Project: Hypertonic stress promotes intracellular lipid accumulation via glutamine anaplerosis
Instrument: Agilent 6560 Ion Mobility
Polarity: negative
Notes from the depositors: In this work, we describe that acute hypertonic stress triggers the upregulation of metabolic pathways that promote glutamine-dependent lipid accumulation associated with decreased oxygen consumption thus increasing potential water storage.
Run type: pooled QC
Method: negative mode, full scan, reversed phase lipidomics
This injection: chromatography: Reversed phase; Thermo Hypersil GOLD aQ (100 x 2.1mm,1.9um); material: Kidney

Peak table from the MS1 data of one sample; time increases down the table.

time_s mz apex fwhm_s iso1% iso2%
327 319.0022 1.0e4 23 - -
327 713.3520 1.0e4 13 48 -
327 286.9992 8.3e3 45 - -
327 483.0173 8.1e3 53 - -
330 516.3116 1.8e4 11 36 -
331 959.6460 9.4e3 9 55 -
331 1005.6871 8.4e3 6 - -
331 273.0105 8.2e3 41 - -
333 594.3436 1.5e4 8 38 -
333 543.3410 1.0e4 11 - -
335 319.0052 8.1e3 8 - -
336 554.3457 2.4e4 8 30 -
337 917.6358 2.0e4 8 56 -
337 297.2432 1.5e4 17 - -
337 491.3230 1.4e4 12 - -
337 1080.6722 9.3e3 7 56 -
340 694.4298 1.6e4 16 - -
341 600.3854 1.8e4 10 32 -
341 875.5881 8.5e3 7 - -
342 506.2865 9.3e3 8 48 -
342 317.0033 7.9e3 5 - -
343 945.6659 1.4e4 8 54 -
343 943.6496 9.8e3 8 40 -
344 466.2944 1.7e4 7 32 -
345 620.3582 8.2e3 10 - -
345 242.9908 7.7e3 11 - -
346 359.0021 8.7e3 82 - -
347 580.3616 1.6e4 14 40 -
348 435.2879 1.1e4 11 - -
350 517.3372 1.1e4 14 - -
351 520.3854 1.1e4 9 - -
351 223.0251 9.8e3 8 - -
351 287.0007 9.0e3 15 - -
351 625.3367 8.1e3 19 - -
351 299.0020 8.0e3 53 - -
352 239.0592 1.5e4 10 - -
353 227.2017 1.2e4 10 - -
354 623.4163 1.7e4 9 43 -
354 449.3123 9.2e3 9 - -
355 431.0141 8.6e3 79 - -
355 301.0053 8.5e3 32 - -
355 587.0262 8.3e3 38 - -
356 285.0004 9.0e3 97 - -
356 229.1962 8.4e3 5 - -
357 209.0034 1.1e4 139 - -
357 335.0050 8.0e3 15 - -
357 395.2209 7.9e3 7 - -
358 618.3772 1.8e4 24 43 -
358 276.9960 9.5e3 34 - -
359 365.0125 7.8e3 54 - -
360 492.3098 8.8e3 12 - -
360 315.0088 8.1e3 21 - -
360 325.0009 7.9e3 21 - -
362 537.3200 1.6e4 18 - -
362 355.0139 1.0e4 89 - -
362 305.0058 8.7e3 6 - -
363 994.9365 1.1e4 20 - -
364 453.3946 1.2e4 23 - -
365 363.0088 9.7e3 129 - -
365 337.0090 8.0e3 22 - -
365 299.2587 8.0e3 16 - -
366 475.3269 9.5e3 11 - -
366 276.9933 8.4e3 15 - -
367 517.0204 8.2e3 115 - -
367 353.0087 8.0e3 39 - -
368 477.3426 8.4e3 7 - -
368 471.0159 8.1e3 38 - -
369 505.0195 8.8e3 68 - -
370 313.0066 9.0e3 132 - -
370 297.0023 8.4e3 28 - -
370 629.0315 8.2e3 99 - -
371 419.0147 8.3e3 71 - -
372 371.2193 1.1e4 10 - -
372 359.0026 8.8e3 4 - -
372 305.0058 8.7e3 13 - -
372 331.0055 8.0e3 17 - -
373 540.3656 1.9e4 10 38 -
373 533.0238 8.1e3 76 - -
373 411.0137 7.8e3 41 - -
374 381.3374 1.7e4 11 - -
374 567.0247 7.8e3 54 - -
375 585.3513 1.2e4 11 - -
375 371.0104 8.0e3 63 - -
376 636.3501 1.7e4 10 40 -
376 459.3229 1.6e4 9 36 -
376 596.3602 8.4e3 7 - -
378 549.3632 1.3e4 11 34 -
378 450.2992 8.8e3 14 - -
381 481.0179 9.3e3 85 - -
382 1003.6723 1.6e4 9 56 -
385 534.3556 1.5e4 14 - -
385 1029.6880 1.1e4 9 54 -
386 548.2968 2.4e4 10 36 -
387 485.3397 1.4e4 12 - -
387 433.0147 1.0e4 102 - -
387 473.0159 8.3e3 72 - -
387 369.0076 8.1e3 21 - -
387 315.0068 7.8e3 22 - -
388 678.3992 1.1e4 18 54 -
388 523.0215 7.9e3 16 - -
